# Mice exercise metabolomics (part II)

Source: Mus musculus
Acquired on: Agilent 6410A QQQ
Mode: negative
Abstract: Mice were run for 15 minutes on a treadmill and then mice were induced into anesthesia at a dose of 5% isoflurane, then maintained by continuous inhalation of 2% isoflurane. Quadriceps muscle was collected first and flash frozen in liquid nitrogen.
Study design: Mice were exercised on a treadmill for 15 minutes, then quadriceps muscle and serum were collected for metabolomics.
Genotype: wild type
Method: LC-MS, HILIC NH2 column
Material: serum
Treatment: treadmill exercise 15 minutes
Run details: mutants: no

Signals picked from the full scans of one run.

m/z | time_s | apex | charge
255.234 | 61 | 7.0e3 | -
232.935 | 82 | 5.1e3 | -
247.051 | 83 | 1.4e4 | 1
249.038 | 87 | 5.8e3 | -
172.959 | 87 | 4.4e3 | -
208.937 | 88 | 7.6e3 | -
248.974 | 89 | 6.0e3 | -
675.484 | 92 | 9.2e3 | 1
701.507 | 92 | 6.5e3 | -
629.494 | 92 | 4.3e3 | 1
600.514 | 94 | 5.7e4 | 1
682.587 | 94 | 5.0e3 | -
598.500 | 94 | 4.5e3 | -
572.483 | 94 | 4.3e3 | 1
699.518 | 95 | 1.4e4 | 1
564.537 | 95 | 1.1e4 | 1
725.535 | 95 | 7.9e3 | 1
727.550 | 95 | 7.1e3 | 1
651.516 | 95 | 5.8e3 | 1
281.250 | 95 | 4.6e3 | 1
624.558 | 96 | 3.0e4 | 1
207.071 | 96 | 1.3e4 | -
435.290 | 96 | 5.3e3 | 1
336.328 | 97 | 2.1e4 | 1
59.015 | 97 | 2.1e4 | -
396.348 | 97 | 8.9e3 | 1
372.304 | 97 | 5.6e3 | -
157.125 | 97 | 5.3e3 | -
437.280 | 97 | 4.9e3 | -
461.292 | 98 | 1.2e4 | 1
417.322 | 98 | 8.8e3 | 1
415.306 | 98 | 8.7e3 | 1
413.293 | 98 | 5.4e3 | 1
389.291 | 99 | 9.7e3 | 1
864.577 | 101 | 3.0e5 | 1
842.554 | 101 | 5.7e4 | 1
841.560 | 101 | 5.6e4 | -
892.606 | 101 | 4.9e4 | 1
890.587 | 101 | 1.8e4 | 1
888.574 | 101 | 1.4e4 | 1
